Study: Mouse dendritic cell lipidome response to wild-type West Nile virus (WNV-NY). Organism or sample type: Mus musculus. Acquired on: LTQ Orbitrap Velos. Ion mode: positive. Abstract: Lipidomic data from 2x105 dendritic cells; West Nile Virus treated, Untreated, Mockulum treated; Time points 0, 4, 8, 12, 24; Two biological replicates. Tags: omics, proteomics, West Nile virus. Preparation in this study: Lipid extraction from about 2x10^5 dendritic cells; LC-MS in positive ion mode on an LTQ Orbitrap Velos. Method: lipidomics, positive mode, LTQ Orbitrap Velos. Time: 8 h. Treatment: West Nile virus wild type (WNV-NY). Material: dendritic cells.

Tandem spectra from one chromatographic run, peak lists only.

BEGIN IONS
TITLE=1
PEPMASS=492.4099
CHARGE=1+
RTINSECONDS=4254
95.0862 44
97.1019 65
109.1022 100
110.8456 37
129.0677 42
159.8660 39
195.0367 81
195.2042 39
223.2206 35
282.8893 39
366.0119 49
425.2372 62
436.1521 38
END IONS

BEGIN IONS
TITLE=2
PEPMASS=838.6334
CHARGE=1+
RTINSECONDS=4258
146.9826 2
184.0745 23
297.0121 3
299.0269 5
509.2271 3
521.2634 24
549.2954 7
761.5106 40
773.5469 100
779.5190 4
END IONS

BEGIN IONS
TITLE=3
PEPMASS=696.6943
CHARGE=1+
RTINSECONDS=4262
227.2706 5
255.2560 4
297.2690 25
311.3617 11
325.2963 31
384.3645 2
412.4138 43
440.4449 36
507.6744 13
521.7034 2
638.5923 2
654.7595 2
660.7055 5
678.7831 100
679.6517 14
END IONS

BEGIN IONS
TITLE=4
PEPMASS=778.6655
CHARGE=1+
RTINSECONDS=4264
731.7318 3
743.6312 100
760.6993 10
761.5990 14
END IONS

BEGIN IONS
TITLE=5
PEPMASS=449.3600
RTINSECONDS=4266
85.1219 37
86.1034 21
99.1360 20
123.1541 4
141.1421 67
142.1021 62
143.0849 19
148.9985 8
211.2127 5
289.1614 48
290.1753 100
291.1566 99
307.2465 20
308.2408 31
309.2202 37
337.1358 7
361.4382 6
393.2209 12
413.4722 8
414.1054 5
431.2811 74
432.0802 15
END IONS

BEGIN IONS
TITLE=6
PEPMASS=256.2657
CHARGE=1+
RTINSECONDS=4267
121.0205 8
126.0805 9
128.1511 9
136.1595 6
138.0783 10
141.1077 9
158.0122 12
179.1566 12
180.1672 25
184.1411 9
192.1913 6
196.2348 27
199.1634 11
210.1818 46
214.2710 23
220.2094 20
221.1206 41
224.2156 13
225.9222 5
228.2688 32
238.2626 100
239.1799 35
END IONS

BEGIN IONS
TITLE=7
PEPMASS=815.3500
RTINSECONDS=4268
184.0138 100
185.0343 14
194.9701 24
533.4721 2
755.4901 2
779.7367 2
796.7354 20
797.7637 20
798.6462 4
799.7789 5
END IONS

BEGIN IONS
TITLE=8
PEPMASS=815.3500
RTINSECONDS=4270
183.9943 100
185.0383 16
195.0497 22
630.6053 3
755.4329 2
757.4071 2
796.7938 19
797.7383 16
799.7507 2
END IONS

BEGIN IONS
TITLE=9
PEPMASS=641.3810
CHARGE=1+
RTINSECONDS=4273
194.9547 100
267.2117 5
283.1744 3
389.2635 32
405.3290 5
418.0469 3
439.2344 4
469.2680 3
476.4939 4
481.1173 4
509.4568 4
511.2692 4
527.5223 6
564.6459 4
583.9619 7
599.5756 4
608.4683 4
617.2856 3
619.6641 5
622.7191 9
623.6060 25
624.4270 19
END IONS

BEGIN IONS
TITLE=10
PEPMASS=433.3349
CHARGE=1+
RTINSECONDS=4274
99.0593 26
127.0735 61
141.0804 64
148.9631 18
181.0099 4
275.0983 100
279.1579 5
289.0719 98
293.1566 38
307.1444 31
318.9633 6
320.9533 62
322.1486 5
322.9298 41
323.7210 4
337.4168 4
345.0507 7
361.4291 4
377.1741 27
415.4612 34
416.3074 18
424.7818 6
END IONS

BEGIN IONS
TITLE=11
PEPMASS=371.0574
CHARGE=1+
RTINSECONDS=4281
129.0574 2
147.0772 3
161.0959 3
194.9954 20
203.0955 3
237.1296 3
241.1013 2
259.0588 9
268.8449 4
288.2409 2
294.9528 10
311.0080 8
328.9891 100
352.9937 18
355.0738 9
END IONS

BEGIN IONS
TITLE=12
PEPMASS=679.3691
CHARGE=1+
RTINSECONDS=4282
177.1429 6
322.1889 7
424.3511 6
427.3680 10
441.4495 6
452.9778 6
481.4404 6
535.5242 7
562.6397 8
564.3539 6
567.2270 11
575.6466 6
581.5259 6
607.6977 6
623.5427 11
635.7022 8
658.7015 6
660.6781 19
661.6036 100
662.5134 88
663.1351 8
670.7890 10
END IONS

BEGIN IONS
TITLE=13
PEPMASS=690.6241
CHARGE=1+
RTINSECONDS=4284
278.2130 5
282.2629 3
340.3588 3
369.1901 3
406.4219 3
419.2309 3
426.8173 3
435.4591 4
439.1625 4
452.4797 5
506.2144 3
549.6005 6
573.5527 3
616.6840 6
630.6141 6
632.5455 6
644.8129 3
654.7243 9
655.5759 4
660.7797 8
672.6036 100
673.5851 30
END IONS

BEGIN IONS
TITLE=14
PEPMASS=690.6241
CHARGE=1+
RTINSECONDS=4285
389.2508 3
424.5137 4
431.2587 3
434.3049 4
435.3416 5
462.8654 5
508.5412 3
549.8351 6
578.7861 3
588.6945 7
613.6454 3
630.5038 10
632.7269 10
634.6497 7
647.1460 4
648.5396 3
654.8247 10
658.6235 3
660.5889 12
672.7097 100
673.7563 14
681.6914 3
END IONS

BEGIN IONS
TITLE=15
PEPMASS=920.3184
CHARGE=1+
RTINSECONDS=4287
190.9205 4
206.9978 25
209.0269 4
221.0562 65
249.0104 4
265.2094 4
281.0155 29
295.1293 66
369.0655 100
443.1649 8
517.1389 3
591.5259 5
625.6111 3
652.4335 2
667.4624 3
668.5905 5
697.7035 2
830.3013 4
832.4481 3
855.8921 4
884.7621 3
903.2690 26
END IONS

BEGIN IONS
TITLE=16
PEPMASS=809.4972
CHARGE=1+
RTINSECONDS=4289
184.0704 6
339.9836 11
417.4105 42
435.4221 100
537.5850 2
538.6052 3
749.4084 5
750.6359 3
790.7112 3
791.7668 10
792.4032 14
END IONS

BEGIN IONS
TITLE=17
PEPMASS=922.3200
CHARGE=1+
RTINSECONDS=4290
207.0709 23
208.9476 16
221.0737 51
222.1471 36
223.0079 18
281.0887 38
295.0301 87
296.0881 11
297.1074 41
309.2895 14
369.0865 100
370.1398 28
371.1533 57
444.0504 10
445.2939 20
667.5619 10
670.1489 15
790.7278 11
824.0502 17
838.0011 14
864.2502 10
905.3687 69
END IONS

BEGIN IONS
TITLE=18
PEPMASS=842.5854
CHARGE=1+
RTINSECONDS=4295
184.0696 70
521.3257 5
523.4115 10
561.4286 5
599.4460 5
604.8385 6
657.6409 6
739.2039 5
764.5463 10
765.6455 33
766.6654 6
779.8506 8
782.2988 7
783.1157 6
783.9387 5
794.6276 21
795.6426 100
806.6152 9
813.8672 6
823.9873 36
824.9252 59
825.9945 9
END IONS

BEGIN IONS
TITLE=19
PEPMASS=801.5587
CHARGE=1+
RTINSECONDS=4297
184.0703 13
203.0837 6
219.1227 100
504.2134 2
548.4585 2
559.9749 3
728.2512 11
782.8442 7
784.0045 29
784.6315 17
END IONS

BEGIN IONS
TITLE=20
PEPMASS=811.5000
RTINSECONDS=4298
184.0396 45
340.0980 24
341.1178 13
342.0535 13
417.4563 61
418.4790 34
435.4413 100
436.4612 76
437.4763 93
523.6107 15
524.4561 10
537.7121 17
538.5507 26
551.5428 9
552.6738 17
566.8009 9
751.7174 49
752.7742 16
764.6183 14
792.8571 30
793.8115 77
794.6198 70
END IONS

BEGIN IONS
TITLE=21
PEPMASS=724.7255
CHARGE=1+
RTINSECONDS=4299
255.2613 6
283.1586 35
297.3345 7
311.3651 44
325.2731 81
339.3893 24
361.4153 18
364.2592 55
395.4180 6
423.4828 24
437.5025 15
440.4654 78
451.5178 54
468.5170 8
479.5262 60
481.4347 9
493.5770 14
507.6553 32
666.5826 6
688.7778 12
706.7797 100
707.6229 44
END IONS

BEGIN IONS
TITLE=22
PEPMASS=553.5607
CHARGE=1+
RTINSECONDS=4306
245.1196 3
273.1831 5
334.2035 3
368.3811 3
387.3458 3
453.4902 3
455.5348 4
457.4882 3
477.2260 3
481.5049 38
483.5282 3
493.4661 5
495.3810 3
497.4204 13
499.4023 4
507.6111 4
508.4034 3
511.4664 3
517.1201 4
525.7282 3
535.5630 100
536.5898 40
END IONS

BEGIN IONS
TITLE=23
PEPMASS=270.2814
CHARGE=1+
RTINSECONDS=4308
123.1180 3
158.1385 100
166.0804 2
193.9529 3
209.1096 2
210.1148 7
212.1016 3
216.2437 3
227.9360 5
238.2909 2
242.2490 3
252.1661 32
253.3029 16
END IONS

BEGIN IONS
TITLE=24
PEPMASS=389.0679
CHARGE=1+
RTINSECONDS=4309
95.0866 100
95.9870 31
107.0862 32
109.1027 64
113.9434 30
119.0865 65
123.1178 81
177.9081 26
208.1963 32
274.7421 29
307.8622 31
312.0914 70
328.8070 33
339.1649 36
END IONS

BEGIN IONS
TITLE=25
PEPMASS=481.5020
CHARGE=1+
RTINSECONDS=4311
149.1328 27
167.1484 25
177.2140 33
191.1740 25
201.2015 29
215.2582 26
229.2065 44
243.2269 50
271.2870 70
285.3455 76
293.2883 25
313.3432 94
327.3493 76
341.3727 98
355.4050 100
369.4337 79
383.3845 79
411.4311 58
425.5140 31
461.5080 61
463.5397 46
481.4961 69
END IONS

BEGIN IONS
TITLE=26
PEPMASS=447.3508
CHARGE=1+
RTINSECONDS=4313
85.0997 19
99.1018 18
141.0822 76
149.0289 5
289.0884 100
307.1528 33
END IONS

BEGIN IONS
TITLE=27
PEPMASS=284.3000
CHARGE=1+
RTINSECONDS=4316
88.1173 4
102.1343 4
116.0757 5
138.1566 4
142.1560 4
157.1627 3
158.1192 14
170.1477 4
172.1896 5
178.1690 4
193.2481 3
200.1858 7
213.2495 5
214.2433 4
224.2430 3
227.1849 3
248.2093 31
249.1871 53
256.2714 22
266.2201 58
267.2313 100
267.8807 4
END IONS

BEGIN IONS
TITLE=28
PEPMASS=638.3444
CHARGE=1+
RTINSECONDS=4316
337.0258 5
338.0300 3
393.0891 9
394.0923 7
470.1250 3
525.1837 7
526.1873 26
581.2466 14
582.2502 100
END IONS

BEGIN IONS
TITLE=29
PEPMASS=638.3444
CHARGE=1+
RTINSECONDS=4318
526.1926 6
581.2927 15
582.2694 100
583.3018 4
620.3781 4
621.4128 17
END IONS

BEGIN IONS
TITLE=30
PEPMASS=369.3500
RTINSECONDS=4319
135.1123 63
147.1216 60
149.1162 43
161.1093 68
163.1266 19
175.1044 47
179.1325 22
189.1530 57
203.1798 58
215.1645 45
217.1623 34
219.1901 34
229.2123 31
233.2129 80
243.1636 100
245.2669 20
247.2314 36
257.2368 73
259.2419 83
273.2552 46
287.2682 67
313.3089 24
END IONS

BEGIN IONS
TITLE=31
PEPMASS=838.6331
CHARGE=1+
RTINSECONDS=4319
184.0747 10
297.0121 4
299.0282 4
509.2265 3
521.2637 25
537.2598 2
549.2962 7
565.5251 2
761.5113 41
773.5480 100
779.5208 4
END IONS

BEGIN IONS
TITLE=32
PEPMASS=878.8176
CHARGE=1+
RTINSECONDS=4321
423.4135 3
437.4046 3
451.4366 3
465.5249 6
479.4249 6
493.4794 4
507.5765 2
521.5642 3
549.4784 3
551.5841 12
577.5385 100
578.5225 12
579.5551 89
604.5895 3
605.6025 82
607.6851 7
860.7278 4
861.8518 18
END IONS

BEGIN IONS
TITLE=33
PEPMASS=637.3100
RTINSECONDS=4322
147.1180 3
337.0258 10
393.0891 23
469.1213 6
525.1837 42
581.2472 100
637.3079 12
END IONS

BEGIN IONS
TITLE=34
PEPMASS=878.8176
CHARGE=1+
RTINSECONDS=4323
409.4645 3
423.4355 4
437.4232 3
451.5263 4
465.4792 7
479.4459 7
493.3832 4
507.5605 5
521.5726 3
549.6480 3
551.5239 12
577.5125 100
578.6525 11
579.5616 98
580.4100 2
604.3756 8
605.5653 89
606.5900 4
607.6016 5
633.6338 3
861.1123 5
861.8997 14
END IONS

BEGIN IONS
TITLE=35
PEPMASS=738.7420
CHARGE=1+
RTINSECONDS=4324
255.2742 11
269.2925 24
283.3330 22
297.3082 68
311.3340 23
339.3909 22
353.4041 29
367.4032 14
437.4853 19
439.5276 10
465.4893 48
467.5526 17
481.7293 12
493.5661 69
495.4503 28
507.6558 96
521.5131 28
535.7305 10
678.7568 9
703.6826 12
720.8381 100
721.8234 63
END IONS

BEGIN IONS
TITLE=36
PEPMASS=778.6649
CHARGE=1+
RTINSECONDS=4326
507.5355 6
535.6265 2
731.6023 5
743.6681 100
760.8046 11
761.7014 18
END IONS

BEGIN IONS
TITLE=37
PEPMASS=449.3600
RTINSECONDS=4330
85.0619 40
86.1175 19
121.1345 6
141.0792 94
142.0834 76
143.0861 11
149.1542 9
150.0480 7
289.1490 37
290.1426 97
291.1673 100
307.1606 8
308.2249 40
309.2278 53
337.3994 7
351.3777 7
365.4123 6
389.2736 14
393.3628 10
413.3923 11
431.4109 83
432.3307 19
END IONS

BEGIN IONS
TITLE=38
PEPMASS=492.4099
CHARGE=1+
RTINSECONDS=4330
97.1021 77
109.1021 47
187.0066 39
192.0127 43
228.2336 100
284.1642 37
472.7345 40
END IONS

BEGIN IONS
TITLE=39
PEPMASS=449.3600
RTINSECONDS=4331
85.1136 44
100.1298 15
141.1010 93
142.1293 63
143.1521 15
149.0714 6
150.1119 5
179.1778 6
217.1154 5
276.3117 6
289.2316 45
290.2258 85
291.2068 100
307.3611 18
308.2118 26
309.2790 32
389.3779 9
391.2639 4
393.2266 18
407.1169 6
431.4022 64
432.4681 7
END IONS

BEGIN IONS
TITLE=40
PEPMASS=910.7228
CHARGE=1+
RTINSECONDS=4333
283.1700 21
395.4646 20
403.0873 24
491.4337 21
593.2991 25
609.6252 19
625.5730 38
626.6227 33
628.6401 42
657.3390 32
658.1859 36
701.2124 23
755.7183 22
796.7919 32
818.3080 37
838.8778 22
847.8691 66
850.9172 40
852.9982 34
863.6975 51
892.9581 100
893.8527 99
END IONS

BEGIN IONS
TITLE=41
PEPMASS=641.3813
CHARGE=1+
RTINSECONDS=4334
95.0867 31
95.9453 25
96.9135 25
106.1278 27
110.0378 26
117.0052 28
195.0360 100
223.9072 29
252.8854 28
261.7082 30
283.2649 52
441.3526 24
483.4973 26
595.8388 27
END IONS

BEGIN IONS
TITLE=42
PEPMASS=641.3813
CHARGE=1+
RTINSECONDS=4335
194.9875 100
267.1072 4
389.2948 10
423.3484 6
424.3931 5
452.7755 8
513.5145 4
519.6749 7
554.3381 8
571.6231 6
573.4247 5
578.4561 8
581.5977 4
583.4712 14
585.3706 6
591.6554 7
605.5152 14
606.9526 5
613.5222 6
622.6814 12
623.6367 96
624.5716 36
END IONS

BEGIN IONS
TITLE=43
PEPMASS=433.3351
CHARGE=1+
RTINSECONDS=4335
95.0865 3
98.9849 100
104.8543 2
109.1020 4
119.0026 3
137.1318 3
145.8841 2
147.1181 10
149.0244 69
163.8071 2
208.9544 9
210.9514 19
212.9469 4
244.9989 19
276.2420 3
301.3081 3
321.0313 6
325.1720 2
377.0945 13
392.2014 3
395.8804 3
433.3415 14
END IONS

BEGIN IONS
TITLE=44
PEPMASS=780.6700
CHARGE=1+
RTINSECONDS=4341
311.3400 3
325.3182 3
353.3962 4
395.3982 3
423.4955 4
465.4011 4
493.5766 6
507.6961 6
508.5727 5
509.5475 12
521.4545 10
522.5211 4
523.5551 5
535.5692 6
537.6053 5
549.6074 4
639.6026 3
733.6837 8
744.6318 6
745.6672 100
762.9115 17
763.6912 22
END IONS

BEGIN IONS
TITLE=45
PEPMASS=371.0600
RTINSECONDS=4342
116.9689 13
118.9845 2
159.0162 3
195.0376 100
252.9567 2
268.9518 8
310.9990 10
329.0096 13
353.0466 5
371.0572 8
END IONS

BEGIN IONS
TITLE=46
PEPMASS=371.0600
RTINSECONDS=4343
128.9708 3
147.1076 4
161.1339 4
162.1017 3
190.1891 2
195.0078 26
203.0877 4
216.1857 3
230.2617 2
234.2795 3
243.2847 3
244.2272 6
258.2343 4
259.1923 10
268.9010 4
274.3050 4
288.3514 3
294.9681 12
311.0688 8
328.9789 100
353.0396 18
355.0771 7
END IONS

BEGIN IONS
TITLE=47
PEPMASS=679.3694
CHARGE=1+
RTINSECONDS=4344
233.2460 8
277.3051 12
295.1062 9
309.2472 11
329.6810 9
353.4275 9
391.4185 9
423.3151 16
473.3640 9
567.1240 11
583.6750 9
588.6705 8
607.7540 15
608.6030 7
623.4874 21
629.6920 13
637.6334 15
642.6834 9
644.0220 9
660.6536 14
661.6522 100
662.5864 72
END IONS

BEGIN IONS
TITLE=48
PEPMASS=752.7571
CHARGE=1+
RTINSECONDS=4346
269.2261 7
283.3244 23
297.2543 13
311.2940 37
339.3733 25
361.3021 7
364.2649 7
367.4000 19
423.4525 24
451.5044 43
465.5374 16
479.5803 100
481.5237 40
493.4954 41
495.4834 20
507.5400 80
509.4833 28
521.6310 19
535.6293 31
611.6439 12
734.7977 52
735.8077 46
END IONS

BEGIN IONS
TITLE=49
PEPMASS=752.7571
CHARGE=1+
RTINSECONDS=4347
255.3206 14
283.2224 47
297.2574 13
311.2658 60
339.3453 32
364.4233 13
367.4536 17
392.3257 16
423.4672 23
451.5424 57
465.4152 25
479.5182 100
481.4037 44
493.5281 57
495.5237 27
507.5204 99
509.5502 24
521.5874 22
535.6335 45
611.4737 17
734.6940 62
735.6110 42
END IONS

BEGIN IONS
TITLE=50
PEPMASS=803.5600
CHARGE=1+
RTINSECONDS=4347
95.0863 5
109.1015 4
121.0291 28
123.1172 7
168.0056 4
184.0747 100
185.0779 15
186.0808 3
195.0392 4
239.0605 13
253.0419 10
255.0562 12
271.0502 15
281.0561 3
297.0098 5
312.8516 4
545.6785 3
549.2911 8
768.4829 4
773.5427 7
800.9458 3
803.5552 4
END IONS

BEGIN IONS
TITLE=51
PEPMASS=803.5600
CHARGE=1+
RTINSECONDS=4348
184.1196 27
203.1324 8
209.0470 8
219.1810 100
220.0982 60
221.1710 16
473.3461 27
521.4670 8
549.3960 25
551.5422 25
561.4098 10
616.7286 6
671.5885 15
709.2190 17
729.9230 7
730.5878 13
745.6030 8
767.9551 14
773.7000 29
785.0160 31
785.8313 63
786.6442 68
END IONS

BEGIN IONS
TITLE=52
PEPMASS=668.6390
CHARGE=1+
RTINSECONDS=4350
199.2488 12
283.3112 27
339.6557 16
369.4529 25
387.3448 9
423.5161 11
465.7778 8
501.2717 10
507.6166 8
521.4429 9
610.5942 13
619.7516 10
622.5140 20
623.4123 100
624.1934 14
633.6138 14
639.3971 12
640.8967 11
647.1055 8
650.6448 82
651.7222 81
652.5174 11
END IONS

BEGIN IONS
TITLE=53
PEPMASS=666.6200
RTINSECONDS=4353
149.1338 3
184.0745 4
231.7816 2
231.9968 2
271.2057 4
279.1147 3
311.2966 5
335.1801 9
370.6573 2
392.4059 2
405.7495 2
453.1312 3
509.1884 25
514.2381 3
565.2512 21
592.3171 2
621.3142 100
629.4391 2
641.5750 3
END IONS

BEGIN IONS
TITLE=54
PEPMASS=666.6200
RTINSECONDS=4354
369.3570 2
610.4791 3
621.3262 100
622.3724 8
631.6605 6
648.5844 10
649.7103 22
END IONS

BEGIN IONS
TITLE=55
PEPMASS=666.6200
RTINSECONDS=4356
610.5356 3
621.3253 100
622.4500 8
631.7181 4
648.6364 10
649.6364 24
END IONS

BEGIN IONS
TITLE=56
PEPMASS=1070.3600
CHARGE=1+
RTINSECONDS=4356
147.1113 25
149.0456 77
213.2080 32
221.0869 72
222.0076 26
225.0440 100
256.1069 25
271.1579 30
329.0066 35
503.9206 33
510.0052 29
514.0897 34
523.2062 32
547.6501 30
681.9288 33
746.4357 32
851.0523 33
913.3850 29
999.4474 31
END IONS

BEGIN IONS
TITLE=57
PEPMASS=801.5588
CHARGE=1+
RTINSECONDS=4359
184.0961 5
203.0563 7
219.1388 100
504.2352 2
548.3873 2
549.3409 2
560.3315 3
672.4552 3
727.9514 4
728.5841 8
782.9944 5
784.2770 39
END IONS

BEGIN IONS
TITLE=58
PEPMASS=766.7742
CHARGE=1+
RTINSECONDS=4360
297.2654 5
325.3004 14
353.3246 17
381.3722 12
409.4341 6
423.5063 11
437.5343 5
451.4679 23
465.4628 5
467.4847 13
479.5042 20
493.4687 33
495.4897 100
507.5367 20
509.4783 14
521.5310 60
523.5264 35
535.6171 5
549.5198 16
625.6663 8
748.9990 8
749.7318 20
END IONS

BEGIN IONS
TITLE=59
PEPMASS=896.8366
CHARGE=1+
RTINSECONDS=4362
390.4740 9
451.5060 7
549.5392 25
551.5093 19
552.1465 7
575.6199 14
577.6260 19
596.4517 7
597.5851 7
599.5143 29
601.5397 7
623.6729 13
632.8616 6
651.6110 14
735.8478 7
739.4580 11
861.8385 10
869.1130 11
879.0164 47
879.8534 100
880.7664 8
887.8678 8
END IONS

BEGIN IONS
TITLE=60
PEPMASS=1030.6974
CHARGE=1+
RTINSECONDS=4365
514.5776 3
539.8875 3
571.5356 3
793.1299 3
821.4583 14
851.5712 14
863.6364 12
935.6215 100
947.6997 4
953.5109 19
965.6672 39
967.7878 3
970.7333 6
995.6589 42
996.4792 4
1000.8799 11
1009.6653 3
1012.3140 7
1013.1031 11
1013.7769 18
1014.4119 4
1015.3715 3
END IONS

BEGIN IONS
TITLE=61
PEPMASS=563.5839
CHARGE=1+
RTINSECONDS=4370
209.1622 2
227.2116 3
237.2613 5
265.2741 3
293.2101 5
327.3742 2
471.5140 5
473.5505 5
489.5716 28
491.5139 4
507.5844 3
509.5885 100
545.5784 7
END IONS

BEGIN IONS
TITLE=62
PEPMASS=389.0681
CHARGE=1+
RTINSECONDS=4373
100.9858 61
105.9383 68
109.1026 100
123.1177 79
163.0147 71
180.2012 62
197.8590 67
206.0017 64
272.9308 58
319.2467 59
320.1186 69
341.7567 68
345.1150 62
END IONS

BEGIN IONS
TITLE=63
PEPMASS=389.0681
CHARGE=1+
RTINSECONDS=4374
121.1043 4
195.0962 5
198.7680 4
221.2329 6
277.1366 4
279.0917 4
289.2271 5
293.1939 4
307.2635 4
325.3151 4
328.1409 9
331.3416 13
333.1133 19
344.2964 5
345.3011 10
347.2889 6
353.1168 5
354.2782 6
361.0000 5
371.3464 100
372.3102 37
373.0115 8
END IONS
